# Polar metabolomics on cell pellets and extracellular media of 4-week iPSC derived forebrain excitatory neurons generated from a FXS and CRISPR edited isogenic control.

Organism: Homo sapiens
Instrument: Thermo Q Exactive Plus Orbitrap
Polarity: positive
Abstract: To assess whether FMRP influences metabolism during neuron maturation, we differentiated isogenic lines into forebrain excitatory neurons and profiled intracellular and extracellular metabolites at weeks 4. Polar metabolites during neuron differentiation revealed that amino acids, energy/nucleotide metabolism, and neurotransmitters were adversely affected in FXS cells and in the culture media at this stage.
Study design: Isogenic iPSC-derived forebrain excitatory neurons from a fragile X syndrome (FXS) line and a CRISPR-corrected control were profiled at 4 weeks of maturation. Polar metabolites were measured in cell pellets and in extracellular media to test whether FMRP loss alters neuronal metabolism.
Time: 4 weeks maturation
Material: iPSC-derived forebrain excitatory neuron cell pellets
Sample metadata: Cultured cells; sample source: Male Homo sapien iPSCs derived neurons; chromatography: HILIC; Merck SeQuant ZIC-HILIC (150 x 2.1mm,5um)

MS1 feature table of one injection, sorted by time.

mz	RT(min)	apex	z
365.207	4.39	5.5e4	-
417.377	4.39	5.1e4	-
178.036	4.39	5.0e4	-
91.095	4.39	4.6e4	-
156.113	4.39	3.8e4	-
90.056	4.41	2.7e5	-
105.045	4.41	1.3e5	-
125.038	4.41	6.3e4	-
165.102	4.41	5.8e4	-
663.453	4.41	5.8e4	-
137.059	4.41	4.9e4	-
167.118	4.41	4.9e4	-
238.144	4.41	3.7e4	-
227.085	4.43	1.5e5	-
135.121	4.43	6.1e4	-
307.130	4.43	6.0e4	-
152.107	4.43	5.1e4	-
180.045	4.43	3.6e4	-
111.075	4.43	3.6e4	-
163.087	4.43	3.2e4	-
203.184	4.43	3.2e4	-
280.056	4.46	8.1e4	-
369.428	4.46	4.3e4	-
74.072	4.46	3.9e4	-
265.155	4.48	7.6e4	-
259.190	4.48	5.4e4	-
211.144	4.48	5.2e4	-
168.150	4.48	4.3e4	-
154.134	4.48	4.2e4	-
188.129	4.48	4.0e4	-
159.077	4.48	3.9e4	-
210.134	4.51	3.0e5	-
157.134	4.51	9.4e4	-
369.149	4.51	9.0e4	-
383.217	4.51	8.3e4	-
353.116	4.51	6.5e4	-
97.992	4.51	5.6e4	-
285.181	4.51	3.8e4	-
149.096	4.51	3.5e4	-
174.113	4.53	7.7e4	-
218.115	4.53	6.2e4	-
87.045	4.53	4.5e4	-
85.029	4.55	2.8e5	-
218.150	4.55	2.4e5	-
339.264	4.55	7.2e4	-
436.342	4.55	5.6e4	-
195.113	4.55	4.3e4	-
136.048	4.58	3.6e5	-
291.049	4.58	9.1e4	-
115.064	4.58	8.5e4	-
229.119	4.58	5.8e4	-
81.070	4.58	5.6e4	-
393.297	4.58	5.0e4	-
115.087	4.60	3.2e5	-
250.043	4.60	1.4e5	-
105.074	4.60	5.9e4	-
176.030	4.60	5.6e4	-
560.471	4.60	5.5e4	-
275.075	4.63	2.2e5	-
179.126	4.63	6.3e4	-
80.025	4.63	6.1e4	-
119.090	4.63	5.9e4	-
267.077	4.65	1.6e5	-
418.112	4.65	7.2e4	-
169.108	4.65	6.1e4	-
86.061	4.67	5.0e5	-
215.139	4.67	4.3e5	-
85.029	4.67	3.1e5	-
258.170	4.67	2.8e5	-
237.087	4.67	2.2e5	-
200.092	4.67	1.9e5	-
219.136	4.67	1.9e5	-
421.138	4.67	1.4e5	-
128.144	4.67	1.1e5	-
155.093	4.67	1.1e5	-
198.124	4.67	1.1e5	-
445.164	4.67	8.2e4	-
290.123	4.67	7.6e4	-
91.055	4.70	7.4e5	-
220.143	4.70	2.8e5	-
298.114	4.70	1.9e5	-
119.073	4.70	1.8e5	-
245.101	4.70	1.6e5	-
214.099	4.70	1.4e5	-
285.124	4.70	8.2e4	-
263.146	4.70	6.3e4	-
166.107	4.72	3.0e5	-
584.172	4.72	1.5e5	-
140.969	4.72	9.6e4	-
166.072	4.75	5.5e5	-
241.155	4.75	3.9e5	-
190.108	4.75	3.5e5	-
119.073	4.75	3.1e5	-
224.112	4.75	3.0e5	-
120.093	4.75	2.6e5	-
182.081	4.75	2.2e5	-
93.070	4.75	1.7e5	-
77.039	4.75	1.3e5	-
146.118	4.75	1.2e5	-
148.076	4.77	5.2e5	-
121.065	4.77	4.2e5	-
105.070	4.77	3.2e5	-
260.072	4.77	2.8e5	-
151.098	4.77	2.6e5	-
211.054	4.77	2.3e5	-
129.139	4.77	2.1e5	-
394.161	4.77	1.9e5	-
182.165	4.77	1.7e5	-
155.082	4.77	1.6e5	-
245.149	4.77	1.3e5	-
222.110	4.77	1.2e5	-
261.121	4.77	1.2e5	-
215.103	4.77	9.6e4	-
294.155	4.77	9.2e4	-
74.061	4.79	6.8e5	-
105.066	4.79	6.0e5	-
161.108	4.79	4.1e5	-
102.047	4.79	3.9e5	-
518.213	4.79	2.8e5	1
171.103	4.79	2.4e5	-
105.045	4.79	1.6e5	-
141.066	4.79	1.4e5	-
398.114	4.79	1.3e5	-
204.042	4.79	1.1e5	-
101.116	4.79	1.1e5	-
369.112	4.79	1.1e5	-
130.098	4.79	9.7e4	-
116.071	4.82	6.9e5	-
192.102	4.82	2.8e5	-
77.039	4.82	2.6e5	-
132.081	4.82	2.1e5	-
734.568	4.82	1.7e5	-
404.217	4.82	1.7e5	-
760.584	4.82	1.6e5	-
187.108	4.82	1.3e5	-
213.094	4.82	1.2e5	-
416.143	4.82	1.1e5	-
104.062	4.82	8.5e4	-
120.087	4.84	4.6e5	-
244.063	4.84	2.9e5	-
208.116	4.84	2.4e5	-
193.095	4.84	2.3e5	-
149.082	4.84	2.1e5	-
374.023	4.84	1.4e5	-
120.056	4.84	1.3e5	-
172.112	4.84	1.3e5	-
115.050	4.84	7.6e4	-
120.077	4.86	7.5e5	-
223.119	4.86	6.1e5	-
122.081	4.86	2.3e5	-
120.069	4.86	2.2e5	-
266.080	4.86	1.3e5	-
251.077	4.86	1.1e5	-
251.054	4.86	9.4e4	-
214.099	4.89	1.7e5	-
119.086	4.89	1.2e5	-
270.109	4.89	1.2e5	-
340.259	4.89	1.1e5	-
106.065	4.89	9.5e4	-
397.111	4.91	3.5e5	-
136.076	4.91	2.9e5	-
284.197	4.91	1.9e5	-
140.038	4.91	1.4e5	-
275.103	4.91	1.2e5	-
177.000	4.91	8.5e4	-
285.124	4.91	8.1e4	-
178.086	4.91	7.7e4	-
158.165	4.91	6.8e4	-
133.064	4.91	6.6e4	-
200.054	4.94	3.8e5	-
151.098	4.94	1.9e5	-
155.154	4.94	1.6e5	-
313.176	4.94	8.3e4	-
383.217	4.94	7.1e4	-
101.060	4.94	7.0e4	-
185.129	4.94	6.1e4	-
226.024	4.96	1.5e5	-
162.113	4.96	1.4e5	-
295.066	4.96	1.4e5	-
138.091	4.96	8.0e4	-
119.090	4.96	7.7e4	-
184.133	4.96	5.1e4	-
147.055	4.96	4.2e4	-
139.098	4.98	5.5e5	-
138.043	4.98	2.2e5	-
199.108	4.98	1.2e5	-
178.072	4.98	1.2e5	-
114.128	4.98	1.1e5	-
160.025	4.98	7.9e4	-
100.040	4.98	7.4e4	-
72.045	4.98	7.2e4	-
212.106	4.98	6.2e4	-
231.134	4.98	6.2e4	-
156.150	4.98	6.1e4	-
180.044	4.98	5.7e4	-
133.080	4.98	5.6e4	-
208.170	4.98	5.4e4	-
200.128	4.98	5.2e4	-
154.990	4.98	5.1e4	-
181.097	4.98	5.0e4	-
113.060	4.98	4.9e4	-
187.098	4.98	4.0e4	-
182.104	5.01	6.3e5	1
228.098	5.01	2.3e5	-
250.043	5.01	1.9e5	-
455.186	5.01	1.5e5	-
206.040	5.01	8.2e4	-
180.102	5.01	6.6e4	-
181.010	5.01	6.6e4	-
250.080	5.03	4.6e5	1
416.373	5.03	1.6e5	-
137.040	5.03	8.7e4	-
400.887	5.03	6.3e4	-
302.196	5.03	6.0e4	-
191.093	5.03	5.5e4	-
104.037	5.03	4.6e4	-
266.016	5.03	4.5e4	-
137.082	5.06	2.1e5	-
266.054	5.06	1.2e5	-
227.139	5.06	5.6e4	-
128.954	5.08	4.1e5	-
183.078	5.08	7.2e4	-
212.085	5.08	5.7e4	-
144.928	5.10	1.5e5	-
220.133	5.10	8.5e4	-
405.199	5.10	7.8e4	-
125.038	5.10	6.7e4	-
137.107	5.10	6.1e4	-
173.092	5.10	4.1e4	-
152.071	5.13	1.2e5	-
216.058	5.13	7.8e4	-
176.092	5.13	6.7e4	-
286.238	5.13	4.7e4	-
157.170	5.13	3.8e4	-
176.066	5.15	1.6e5	-
153.102	5.15	8.8e4	-
186.124	5.15	7.3e4	-
339.264	5.15	7.3e4	-
153.066	5.15	6.4e4	-
107.967	5.18	1.9e5	-
217.155	5.18	1.5e5	-
82.066	5.18	9.3e4	-
319.054	5.18	8.9e4	-
117.139	5.18	7.9e4	-
89.108	5.18	6.7e4	-
235.090	5.18	4.4e4	-
133.076	5.18	3.7e4	-
74.061	5.20	4.9e5	-
428.275	5.20	1.8e5	-
242.051	5.20	1.4e5	-
144.138	5.20	1.2e5	-
203.081	5.20	1.0e5	-
137.071	5.20	9.3e4	-
148.993	5.20	8.6e4	-
122.097	5.20	6.5e4	-
122.060	5.20	5.3e4	-
127.062	5.20	5.1e4	-
228.123	5.20	5.0e4	-
192.066	5.22	3.2e5	-
368.047	5.22	2.1e5	-
94.066	5.22	2.0e5	-
236.043	5.22	1.6e5	-
142.123	5.22	9.6e4	-
560.471	5.22	6.8e4	-
127.123	5.22	6.5e4	-
180.138	5.22	6.2e4	-
472.176	5.25	2.9e5	-
221.092	5.25	2.9e5	-
146.060	5.25	2.3e5	-
299.044	5.25	1.8e5	-
140.126	5.25	1.0e5	-
126.103	5.25	9.2e4	-
140.107	5.25	8.6e4	-
178.098	5.25	7.5e4	-
521.169	5.27	3.4e5	-
278.065	5.27	2.9e5	-
131.118	5.27	2.2e5	-
458.168	5.27	1.4e5	-
781.248	5.27	1.3e5	-
143.118	5.27	1.1e5	-
447.191	5.27	1.1e5	-
128.144	5.27	5.6e4	-
759.267	5.30	4.5e5	-
137.082	5.30	2.4e5	-
419.195	5.30	1.6e5	-
298.154	5.30	1.6e5	-
409.175	5.30	1.2e5	-
198.072	5.32	5.2e5	-
198.058	5.32	2.6e5	-
201.095	5.32	2.2e5	-
130.123	5.32	1.9e5	-
198.069	5.34	6.9e5	-
198.101	5.34	6.0e5	-
198.108	5.34	4.7e5	-
153.085	5.34	3.0e5	-
120.102	5.34	2.8e5	-
720.294	5.34	1.8e5	-
535.120	5.34	1.8e5	-
157.097	5.34	1.5e5	-
168.138	5.34	1.4e5	-
134.071	5.37	2.7e5	-
210.197	5.37	2.5e5	-
409.211	5.37	2.2e5	-
538.119	5.37	1.5e5	-
204.113	5.39	2.5e5	-
531.124	5.39	1.9e5	-
134.081	5.39	1.7e5	-
342.169	5.41	3.9e5	-
162.076	5.41	3.7e5	-
238.986	5.41	3.5e5	-
174.128	5.41	2.6e5	-
235.075	5.41	2.0e5	-
129.066	5.41	1.8e5	-
488.189	5.41	1.6e5	-
81.920	5.41	1.6e5	-
239.080	5.44	6.6e5	-
76.076	5.44	4.5e5	-
99.091	5.44	3.7e5	-
607.238	5.44	3.2e5	-
111.068	5.44	2.5e5	-
460.214	5.46	7.2e5	-
953.401	5.46	5.2e5	1
74.061	5.46	5.1e5	-
85.029	5.46	3.9e5	-
977.381	5.46	3.1e5	-
198.179	5.46	2.7e5	-
198.061	5.46	2.4e5	-
158.118	5.46	2.1e5	-
90.055	5.46	1.3e5	-
106.087	5.49	4.8e5	-
152.037	5.49	3.3e5	-
726.287	5.49	2.9e5	-
753.254	5.49	2.6e5	-
157.134	5.49	2.4e5	-
82.066	5.49	2.2e5	-
197.999	5.49	2.1e5	-
139.050	5.49	2.0e5	-
740.282	5.51	3.0e5	-
221.095	5.51	2.6e5	-
372.319	5.51	1.3e5	-
132.088	5.53	2.5e5	-
451.197	5.53	2.3e5	-
132.053	5.53	2.2e5	-
132.085	5.53	2.1e5	-
105.045	5.53	2.0e5	-
110.097	5.53	1.7e5	-
239.130	5.56	7.2e5	-
239.086	5.56	5.5e5	-
353.210	5.56	5.1e5	-
976.384	5.56	3.8e5	-
239.150	5.56	2.0e5	-
115.076	5.56	1.8e5	-
80.050	5.58	5.8e5	-
533.124	5.58	2.7e5	-
79.042	5.58	2.4e5	-
86.090	5.58	1.9e5	-
86.123	5.58	1.9e5	-
370.233	5.58	1.4e5	-
656.211	5.60	7.1e5	1
297.159	5.60	6.1e5	-
710.274	5.60	2.8e5	-
155.118	5.60	1.8e5	-
81.920	5.60	1.3e5	-
132.092	5.63	3.5e5	-
86.101	5.63	2.7e5	-
228.232	5.63	1.6e5	-
86.105	5.63	1.3e5	-
759.267	5.65	4.3e5	-
194.085	5.65	3.4e5	-
86.103	5.65	2.1e5	-
132.118	5.65	1.9e5	-
151.057	5.65	1.6e5	-
101.116	5.65	1.1e5	-
169.097	5.65	9.5e4	-
302.114	5.67	7.2e5	-
127.087	5.67	6.4e5	-
147.113	5.67	4.5e5	-
91.055	5.67	2.2e5	-
143.082	5.67	2.0e5	-
720.294	5.67	2.0e5	-
175.098	5.67	1.8e5	-
143.073	5.67	1.3e5	-
87.056	5.67	1.2e5	-
90.055	5.67	1.0e5	-
246.123	5.67	9.1e4	-
213.160	5.67	7.8e4	-
125.071	5.70	6.0e5	-
678.193	5.70	5.8e5	1
521.169	5.70	2.6e5	-
84.045	5.70	2.6e5	-
87.027	5.70	2.5e5	-
109.076	5.70	2.4e5	-
172.133	5.70	2.1e5	-
205.087	5.70	2.0e5	-
205.106	5.70	1.8e5	-
158.118	5.70	1.7e5	-
142.086	5.70	1.0e5	-
700.173	5.70	8.5e4	-
181.108	5.70	6.5e4	-
144.081	5.72	6.9e5	1
